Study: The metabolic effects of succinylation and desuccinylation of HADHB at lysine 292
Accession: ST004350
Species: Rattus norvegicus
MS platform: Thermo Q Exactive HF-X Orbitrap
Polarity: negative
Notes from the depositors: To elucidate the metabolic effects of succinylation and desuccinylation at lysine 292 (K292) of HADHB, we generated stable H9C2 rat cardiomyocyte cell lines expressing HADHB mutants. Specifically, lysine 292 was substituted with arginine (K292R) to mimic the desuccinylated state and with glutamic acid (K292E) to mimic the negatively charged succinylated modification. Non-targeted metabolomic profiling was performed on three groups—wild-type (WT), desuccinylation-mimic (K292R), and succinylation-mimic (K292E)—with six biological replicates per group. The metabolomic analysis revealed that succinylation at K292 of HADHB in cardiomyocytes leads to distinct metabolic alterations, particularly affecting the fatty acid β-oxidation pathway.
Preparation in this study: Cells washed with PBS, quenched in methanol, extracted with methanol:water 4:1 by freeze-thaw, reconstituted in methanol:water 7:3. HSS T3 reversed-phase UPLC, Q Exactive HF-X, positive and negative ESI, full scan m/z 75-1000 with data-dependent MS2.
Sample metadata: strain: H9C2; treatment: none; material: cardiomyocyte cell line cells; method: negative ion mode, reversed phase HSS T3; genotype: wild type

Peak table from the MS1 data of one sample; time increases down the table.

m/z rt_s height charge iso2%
102.0186 89 9.5e5 - -
245.1140 89 9.0e5 - -
307.0791 89 6.3e5 - -
169.0608 89 6.0e5 - -
87.0110 89 5.6e5 - -
412.8818 89 4.9e5 - -
87.0440 90 2.6e6 - -
172.9977 90 1.8e6 - -
326.1097 90 9.3e5 - -
155.0009 90 6.2e5 - -
122.0316 90 5.0e5 - -
252.4901 91 4.2e6 - -
174.9949 91 9.7e5 - -
232.9747 91 9.5e5 - -
240.4844 91 9.0e5 - -
423.0926 91 8.2e5 - -
633.1295 91 7.5e5 - -
283.9539 91 7.1e5 - -
162.8925 91 6.3e5 - -
96.9862 91 4.8e5 - -
302.0647 91 2.0e6 - -
401.1117 91 1.5e6 - -
85.0032 91 1.1e6 - -
203.0483 91 9.3e5 - -
185.0812 91 8.4e5 - -
304.0624 91 8.0e5 - -
387.0255 91 5.5e5 - -
223.0186 92 3.2e6 - -
239.0770 92 2.7e6 - -
197.0422 92 2.7e6 - -
151.0422 93 3.3e6 - -
129.0909 93 8.8e5 - -
96.9781 93 8.4e5 - -
83.0239 94 4.4e6 - -
376.1179 94 2.1e6 - -
305.0682 94 1.8e6 - -
95.0240 94 1.2e6 - -
252.9913 94 1.0e6 - -
96.9758 94 2.4e6 - -
156.9149 94 6.2e5 - -
79.9563 94 5.5e5 - -
197.0216 95 1.6e6 - -
213.0159 95 8.5e5 - -
253.0317 95 5.9e5 - -
141.0911 95 5.1e5 - -
284.4537 95 4.5e5 - -
327.9347 96 9.6e5 - -
324.9608 97 9.1e5 - -
168.9901 97 6.8e5 - -
566.0539 97 5.4e5 - -
443.0195 97 6.9e5 - -
256.8760 97 6.2e5 - -
145.0861 97 5.4e5 - -
80.9620 97 5.1e5 - -
113.0595 97 4.9e5 - -
328.0781 98 1.8e6 - -
346.0549 98 8.3e5 - -
97.0286 98 8.0e5 - -
152.0011 98 7.2e5 - -
297.2423 98 6.3e5 - -
156.0656 98 5.8e5 - -
131.0338 99 4.1e6 - -
350.1081 99 1.2e6 - -
549.9529 99 9.1e5 - -
386.0342 99 8.7e5 - -
424.9758 99 8.4e5 - -
165.0182 99 8.2e5 - -
100.0030 99 8.2e5 - -
140.0346 99 4.6e5 - -
99.0439 100 7.8e5 - -
125.0000 100 6.6e5 - -
695.0209 100 6.0e5 - -
114.0186 100 1.5e6 - -
84.0080 100 1.0e6 - -
399.9461 100 9.8e5 - -
183.1018 100 7.7e5 - -
89.9948 100 7.4e5 - -
187.1074 100 6.7e5 - -
185.0812 100 6.2e5 - -
172.1418 101 7.0e5 - -
123.0078 101 6.6e5 - -
141.0549 101 6.1e5 - -
225.0613 101 5.4e5 - -
625.9483 101 5.1e5 - -
343.9859 102 1.2e6 - -
302.1006 102 7.1e5 - -
113.0343 103 1.2e6 - -
286.0877 103 8.2e5 - -
97.0396 103 7.7e5 - -
98.0237 103 5.6e6 - -
341.9887 104 3.3e6 - -
344.1333 104 2.2e6 - -
433.1344 104 2.0e6 - -
472.0943 104 1.3e6 - -
263.0516 104 1.0e6 - -
596.1475 104 9.5e5 - -
163.5214 104 8.4e5 - -
365.9931 104 8.3e5 - -
249.0489 104 8.2e5 - -
175.0603 104 6.6e5 - -
232.0643 105 2.3e6 - -
279.9885 105 1.7e6 - -
118.0651 105 1.5e6 - -
658.1498 105 1.2e6 - -
230.1030 105 1.1e6 - -
119.0491 105 1.1e6 - -
136.9166 105 7.6e5 - -
467.0491 105 7.4e5 - -
419.0468 105 6.6e5 - -
145.0861 105 6.5e5 - -
150.0552 105 6.3e5 - -
214.0710 106 3.7e6 - -
196.0604 106 3.1e6 - -
198.0765 106 1.5e6 - -
361.4855 106 1.2e6 - -
260.0563 106 7.8e5 - -
146.0600 106 7.7e5 - -
308.1337 106 7.1e5 - -
162.0548 106 6.9e5 - -
110.0235 106 6.8e5 - -
538.1920 106 4.6e6 1 -
471.0891 106 4.2e6 - -
367.1058 106 1.4e6 - -
159.0290 106 1.4e6 - -
725.2520 106 9.9e5 - -
300.0037 106 8.8e5 - -
207.0767 106 8.5e5 - -
620.1965 106 7.7e5 - -
507.9912 106 7.0e5 - -
88.9868 106 6.1e5 - -
409.0896 107 3.3e6 1 37
529.0460 107 1.3e6 - -
281.9853 107 1.1e6 - -
248.1137 107 8.2e5 - -
378.1337 107 8.0e5 - -
289.9441 107 7.9e5 - -
401.9448 107 6.9e5 - -
138.1337 107 5.0e5 - -
293.0537 108 3.2e6 - -
276.0852 108 2.7e6 - -
723.9746 108 1.5e6 - -
422.1569 108 1.4e6 - -
238.0034 108 9.4e5 - -
347.1098 108 7.5e5 - -
147.0112 109 3.9e6 - -
326.1259 109 2.9e6 - -
99.0078 109 2.7e6 - -
218.0926 109 9.4e5 - -
225.0874 109 4.9e5 - -
377.0327 109 4.8e5 - -
567.9166 109 1.7e6 - -
236.0922 109 8.0e5 - -
349.9723 109 6.8e5 - -
155.0703 109 6.1e5 - -
335.0679 109 5.7e5 - -
304.1168 109 5.6e5 - -
235.0724 109 5.0e5 - -
283.4539 110 4.8e6 - -
576.9063 110 8.2e5 - -
162.8927 110 5.4e5 - -
173.0444 110 4.5e5 - -
304.0327 111 1.0e6 - -
410.0800 111 6.7e5 - -
97.0286 111 6.6e5 - -
219.0762 111 6.5e5 - -
92.0242 111 5.4e5 - -
89.9948 111 5.2e5 - -
110.0350 111 4.8e5 - -
116.0343 112 2.2e6 - -
109.0395 112 2.1e6 - -
106.0399 112 1.5e6 - -
366.0323 112 1.5e6 - -
89.0298 112 8.7e5 - -
259.9721 112 8.0e5 - -
97.0397 112 7.3e5 - -
89.0162 112 6.9e5 - -
99.0189 112 6.3e5 - -
115.0026 112 5.0e5 - -
178.9627 113 7.7e5 - -
323.4368 113 5.9e5 - -
236.9308 114 7.4e5 - -
234.8694 114 6.8e5 - -
156.0658 114 6.1e5 - -
199.0968 114 5.7e5 - -
148.9789 114 5.6e5 - -
154.0499 114 4.9e5 - -
527.9700 115 3.4e6 - -
394.0733 115 2.0e6 - -
283.9545 115 1.0e6 - -
199.0587 115 8.0e5 - -
424.1023 115 5.9e5 - -
328.0590 115 5.4e5 - -
309.4581 115 5.3e5 - -
132.8666 115 5.1e5 - -
428.0261 115 4.8e5 - -
277.0327 115 4.6e5 - -
236.0593 115 4.5e5 - -
265.0939 115 3.0e6 - -
558.9006 115 1.3e6 - -
282.9550 115 7.1e5 - -
